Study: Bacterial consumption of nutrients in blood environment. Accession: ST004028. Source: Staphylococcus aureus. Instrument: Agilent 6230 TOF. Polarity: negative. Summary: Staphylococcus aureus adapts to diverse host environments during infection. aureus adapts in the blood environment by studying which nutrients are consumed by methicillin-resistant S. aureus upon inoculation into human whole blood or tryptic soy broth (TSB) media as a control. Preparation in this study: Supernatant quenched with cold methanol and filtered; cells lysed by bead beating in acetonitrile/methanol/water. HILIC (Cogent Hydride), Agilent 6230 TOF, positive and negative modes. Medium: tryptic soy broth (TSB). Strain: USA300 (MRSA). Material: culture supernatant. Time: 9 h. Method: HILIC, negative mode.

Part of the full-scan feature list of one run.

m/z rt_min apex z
635.319 11.50 6.6e3 -
589.309 11.50 6.1e3 -
534.301 11.50 5.5e3 -
352.197 11.52 4.6e4 -
294.157 11.52 4.1e4 -
429.196 11.52 4.1e4 -
444.247 11.52 3.6e4 -
617.312 11.52 3.4e4 1
260.124 11.52 3.2e4 -
688.371 11.52 3.2e4 1
669.343 11.52 3.0e4 -
473.221 11.52 2.6e4 -
503.354 11.52 2.0e4 -
634.307 11.52 1.9e4 -
515.315 11.52 1.8e4 1
656.380 11.52 1.8e4 -
355.083 11.52 1.7e4 -
443.209 11.52 1.6e4 -
296.153 11.52 1.6e4 -
501.299 11.52 1.5e4 -
510.263 11.52 1.3e4 -
657.385 11.52 1.3e4 -
455.222 11.52 1.3e4 -
607.290 11.52 1.3e4 1
711.409 11.52 1.1e4 1
597.327 11.52 1.0e4 -
480.230 11.52 1.0e4 -
1055.607 11.52 8.9e3 -
549.271 11.52 8.1e3 -
470.256 11.52 7.8e3 -
516.229 11.52 7.8e3 -
551.280 11.52 7.4e3 -
439.210 11.52 7.1e3 -
685.412 11.52 6.9e3 -
562.273 11.52 6.7e3 -
762.411 11.52 6.3e3 -
409.212 11.52 6.3e3 -
390.213 11.52 5.8e3 -
529.311 11.52 5.7e3 -
674.352 11.52 5.5e3 -
511.323 11.53 4.4e4 1
339.091 11.53 3.4e4 -
644.341 11.53 3.1e4 -
329.217 11.53 3.1e4 1
343.233 11.53 2.4e4 1
351.179 11.53 2.3e4 -
713.403 11.53 2.3e4 1
459.207 11.53 2.3e4 -
425.212 11.53 2.2e4 -
612.368 11.53 2.1e4 -
463.195 11.53 2.0e4 -
389.215 11.53 1.3e4 -
379.207 11.53 1.2e4 -
583.312 11.53 1.2e4 -
672.364 11.53 1.1e4 1
553.296 11.53 9.9e3 -
525.335 11.53 9.8e3 -
518.263 11.53 5.6e3 -
745.388 11.53 5.6e3 -
280.141 11.55 4.5e4 -
558.325 11.55 2.1e4 -
463.263 11.55 2.1e4 -
263.073 11.55 1.0e4 -
148.949 11.55 9.3e3 -
160.976 11.55 8.8e3 -
767.445 11.55 8.5e3 -
159.980 11.55 7.9e3 -
590.307 11.55 7.3e3 -
590.377 11.55 6.6e3 -
340.160 11.57 3.3e4 1
312.153 11.57 2.2e4 -
575.273 11.57 2.1e4 -
327.065 11.57 2.0e4 -
84.008 11.57 2.0e4 -
504.246 11.57 1.9e4 -
282.138 11.57 1.8e4 -
571.298 11.57 1.7e4 -
631.354 11.57 1.4e4 -
481.192 11.57 9.5e3 -
375.064 11.57 9.2e3 -
572.322 11.57 8.9e3 -
987.498 11.57 7.9e3 -
389.036 11.57 7.8e3 -
579.277 11.57 6.6e3 -
400.176 11.58 3.5e4 1
459.275 11.58 2.6e4 -
442.263 11.58 1.1e4 -
729.401 11.58 1.1e4 1
625.295 11.58 1.0e4 -
302.127 11.58 8.4e3 -
643.368 11.58 7.1e3 -
676.322 11.58 7.0e3 -
494.160 11.58 6.4e3 -
476.245 11.58 6.3e3 -
467.169 11.58 6.1e3 -
174.955 11.60 3.9e4 -
367.174 11.60 3.4e4 -
642.294 11.60 3.3e4 1
624.281 11.60 2.9e4 -
532.285 11.60 2.6e4 1
426.268 11.60 2.2e4 1
810.452 11.60 2.1e4 1
658.361 11.60 2.0e4 1
275.055 11.60 1.8e4 -
416.247 11.60 1.6e4 -
628.349 11.60 1.3e4 -
449.175 11.60 1.1e4 -
242.942 11.60 1.1e4 -
662.305 11.60 1.1e4 -
351.080 11.60 8.8e3 -
447.259 11.60 8.6e3 -
665.338 11.60 8.3e3 -
603.302 11.60 8.2e3 1
453.219 11.60 7.3e3 -
937.523 11.60 6.9e3 -
403.169 11.60 6.9e3 -
395.053 11.60 6.2e3 -
660.342 11.60 5.9e3 -
434.194 11.60 5.5e3 -
310.150 11.62 4.1e4 1
614.333 11.62 3.5e4 -
230.075 11.62 3.3e4 -
203.055 11.62 3.1e4 -
753.433 11.62 1.8e4 1
343.043 11.62 1.3e4 -
616.315 11.62 1.0e4 -
456.276 11.62 8.3e3 -
715.377 11.62 7.8e3 -
277.186 11.62 7.7e3 -
601.282 11.62 7.6e3 -
523.265 11.63 3.6e4 1
646.310 11.63 2.0e4 1
661.286 11.63 1.5e4 -
615.322 11.63 1.4e4 -
355.232 11.63 1.4e4 -
129.975 11.63 1.1e4 -
357.139 11.63 1.0e4 -
491.265 11.63 9.3e3 -
553.285 11.63 7.5e3 -
441.199 11.63 7.2e3 -
725.385 11.63 7.2e3 -
529.305 11.63 7.1e3 -
511.131 11.63 7.0e3 -
540.270 11.63 5.8e3 -
541.296 11.63 5.3e3 -
421.222 11.65 3.5e4 -
832.423 11.65 3.1e4 1
213.084 11.65 3.0e4 -
372.224 11.65 3.0e4 -
521.284 11.65 2.1e4 -
415.182 11.65 1.8e4 -
119.946 11.65 1.7e4 -
347.157 11.65 1.4e4 -
201.123 11.65 1.2e4 -
471.212 11.65 1.1e4 -
211.082 11.65 1.1e4 -
205.053 11.65 1.0e4 -
443.262 11.65 8.8e3 -
260.135 11.65 8.4e3 -
612.342 11.65 8.1e3 -
323.076 11.65 7.3e3 -
136.987 11.65 7.2e3 -
309.081 11.65 6.3e3 -
648.325 11.65 6.1e3 -
299.049 11.65 6.0e3 -
694.326 11.65 5.4e3 -
333.017 11.65 5.4e3 -
337.163 11.67 3.4e4 -
407.215 11.67 2.0e4 -
683.404 11.67 1.5e4 1
477.252 11.67 1.4e4 -
475.235 11.67 1.1e4 -
245.024 11.67 1.1e4 -
566.289 11.67 9.1e3 -
496.246 11.67 8.6e3 -
409.187 11.67 8.5e3 -
700.331 11.67 6.1e3 -
247.057 11.67 5.8e3 -
282.959 11.67 5.5e3 -
386.239 11.68 2.5e4 -
375.138 11.68 2.1e4 -
517.283 11.68 1.9e4 -
402.232 11.68 1.8e4 1
654.366 11.68 1.6e4 -
522.274 11.68 1.4e4 -
586.352 11.68 1.4e4 -
492.257 11.68 1.0e4 -
351.086 11.68 9.0e3 -
618.328 11.68 8.7e3 -
1021.610 11.68 7.4e3 -
316.947 11.68 7.3e3 -
111.867 11.68 6.9e3 -
629.350 11.68 6.9e3 -
439.202 11.68 5.9e3 -
543.296 11.70 4.4e4 1
422.216 11.70 2.6e4 -
190.038 11.70 1.9e4 -
654.363 11.70 1.9e4 -
293.139 11.70 1.8e4 -
438.209 11.70 1.8e4 -
382.186 11.70 1.6e4 -
575.294 11.70 1.6e4 -
457.276 11.70 1.3e4 -
473.267 11.70 1.3e4 -
296.134 11.70 1.3e4 -
554.299 11.70 1.2e4 -
508.253 11.70 1.2e4 -
443.127 11.70 1.1e4 -
539.278 11.70 1.0e4 -
460.228 11.70 9.9e3 -
468.221 11.70 9.6e3 -
414.240 11.70 9.4e3 -
598.354 11.70 8.8e3 -
672.340 11.70 8.2e3 -
596.368 11.70 7.6e3 -
576.289 11.70 7.5e3 -
192.035 11.70 7.3e3 -
533.265 11.70 7.1e3 -
243.090 11.70 7.0e3 -
218.962 11.70 6.7e3 -
350.180 11.70 6.6e3 -
630.332 11.70 6.6e3 -
155.063 11.70 6.5e3 -
350.103 11.70 6.2e3 -
577.295 11.70 6.0e3 -
690.308 11.70 6.0e3 -
462.234 11.70 5.5e3 -
349.059 11.70 5.4e3 -
526.250 11.72 4.5e4 -
1158.093 11.72 2.9e4 -
314.132 11.72 2.0e4 -
312.129 11.72 1.8e4 -
1134.651 11.72 1.8e4 1
348.109 11.72 1.5e4 -
506.226 11.72 1.5e4 -
447.227 11.72 1.2e4 -
1156.633 11.72 1.0e4 1
535.247 11.72 8.8e3 -
362.133 11.72 8.0e3 -
341.216 11.72 7.8e3 -
456.266 11.72 7.6e3 -
238.931 11.72 7.3e3 -
577.303 11.72 7.0e3 -
329.115 11.72 6.5e3 -
306.918 11.72 6.1e3 -
441.050 11.72 5.7e3 -
65.999 11.72 5.4e3 -
787.435 11.72 5.3e3 -
417.165 11.73 2.2e4 -
361.146 11.73 1.8e4 -
463.201 11.73 1.7e4 -
808.398 11.73 1.6e4 1
509.245 11.73 9.7e3 -
57.976 11.73 9.3e3 -
513.301 11.73 9.1e3 -
419.162 11.73 8.4e3 -
498.204 11.73 7.7e3 -
503.204 11.73 7.3e3 -
377.192 11.73 6.4e3 -
382.120 11.75 3.9e4 -
261.075 11.75 3.6e4 1
339.091 11.75 3.0e4 1
298.150 11.75 2.5e4 -
463.285 11.75 2.3e4 -
365.109 11.75 1.6e4 -
208.932 11.75 1.6e4 -
704.309 11.75 1.5e4 -
326.146 11.75 1.4e4 -
650.351 11.75 1.3e4 1
388.217 11.75 9.8e3 -
504.192 11.75 9.2e3 -
615.333 11.75 8.4e3 -
356.153 11.75 8.3e3 -
440.210 11.75 8.1e3 -
274.092 11.75 7.9e3 -
455.229 11.75 7.8e3 -
567.237 11.75 7.7e3 -
398.248 11.75 7.5e3 -
361.071 11.75 5.7e3 -
499.290 11.75 5.4e3 -
352.109 11.77 4.5e4 -
454.231 11.77 3.0e4 -
112.039 11.77 2.6e4 -
448.232 11.77 1.8e4 -
433.274 11.77 1.4e4 -
600.322 11.77 1.3e4 -
394.184 11.77 1.2e4 -
588.329 11.77 1.2e4 -
476.221 11.77 1.1e4 -
279.129 11.77 1.1e4 -
1159.096 11.77 9.5e3 1
666.295 11.77 8.3e3 -
301.112 11.77 7.8e3 -
315.137 11.77 7.2e3 -
552.277 11.77 7.1e3 -
371.189 11.77 6.9e3 -
801.363 11.77 6.3e3 -
553.262 11.77 6.2e3 -
855.492 11.78 3.4e4 1
367.154 11.78 2.3e4 -
268.053 11.78 2.0e4 -
490.244 11.78 1.9e4 -
353.158 11.78 1.8e4 -
449.256 11.78 1.1e4 -
410.195 11.78 9.8e3 -
411.056 11.78 8.5e3 -
342.141 11.78 8.2e3 -
589.318 11.78 7.1e3 -
291.089 11.78 6.9e3 -
459.247 11.78 6.0e3 -
408.201 11.80 2.6e4 -
470.226 11.80 2.1e4 1
210.967 11.80 2.0e4 -
277.070 11.80 1.7e4 -
323.147 11.80 1.1e4 -
347.151 11.80 8.6e3 -
691.376 11.80 8.1e3 -
575.312 11.80 8.0e3 -
279.068 11.80 7.5e3 -
355.153 11.80 6.9e3 -
386.160 11.80 6.8e3 -
570.176 11.80 6.7e3 -
248.040 11.80 6.2e3 -
251.098 11.80 5.8e3 -
396.187 11.80 5.3e3 -
682.326 11.82 4.2e4 1
580.203 11.82 3.7e4 1
346.124 11.82 3.6e4 -
502.190 11.82 2.1e4 -
889.460 11.82 1.0e4 -
911.445 11.82 7.3e3 -
677.361 11.82 5.7e3 -
512.218 11.83 2.0e4 1
752.382 11.83 7.6e3 1
759.291 11.83 5.7e3 -
1086.463 11.83 5.5e3 -
370.140 11.85 1.8e4 -
531.260 11.85 1.8e4 -
494.196 11.85 1.6e4 -
360.059 11.85 1.5e4 -
749.296 11.85 1.5e4 1
424.198 11.85 1.3e4 -
1042.504 11.85 1.2e4 1
438.075 11.85 1.1e4 -
701.331 11.85 9.1e3 -
1064.485 11.85 8.2e3 1
506.208 11.85 7.2e3 -
771.280 11.85 7.0e3 1
428.046 11.85 7.0e3 -
378.186 11.85 6.8e3 -
278.964 11.85 6.4e3 -
532.256 11.85 6.2e3 -
716.325 11.85 5.4e3 2
370.088 11.87 3.0e4 1
316.112 11.87 1.4e4 -
355.085 11.87 1.3e4 -
542.212 11.87 7.5e3 -
280.961 11.87 7.4e3 -
362.058 11.87 6.7e3 -
850.343 11.87 6.4e3 1
399.165 11.87 6.2e3 -
564.241 11.87 6.1e3 -
426.186 11.87 5.5e3 -
339.138 11.88 1.6e4 -
304.089 11.88 1.4e4 -
354.063 11.88 9.1e3 -
90.135 11.88 8.0e3 -
495.215 11.88 5.3e3 -
134.889 11.90 3.0e4 -
132.920 11.90 1.9e4 -
202.118 11.90 1.8e4 -
240.092 11.90 1.1e4 -
629.259 11.90 6.1e3 -
144.922 11.92 3.8e4 1
136.886 11.92 1.2e4 -
112.937 11.92 1.1e4 -
369.150 11.92 9.1e3 -
335.064 11.92 6.5e3 -
239.981 11.92 5.7e3 -
396.114 11.93 1.1e4 -
228.058 11.93 9.2e3 -
318.096 11.95 4.1e4 1
520.218 11.95 1.2e4 -
248.849 11.95 9.4e3 -
246.852 11.95 8.6e3 -
176.825 11.97 4.6e4 -
180.861 11.97 2.4e4 -
175.827 11.97 9.0e3 -
677.275 11.97 6.1e3 -
184.857 11.97 5.8e3 -
913.457 11.97 5.6e3 1
138.866 11.97 5.4e3 -
178.862 11.98 2.0e4 -
136.867 11.98 1.8e4 -
182.859 11.98 1.5e4 -
250.848 11.98 6.0e3 -
388.184 12.00 1.0e4 -
148.950 12.00 7.6e3 -
760.398 12.03 2.0e4 -
778.481 12.03 1.1e4 1
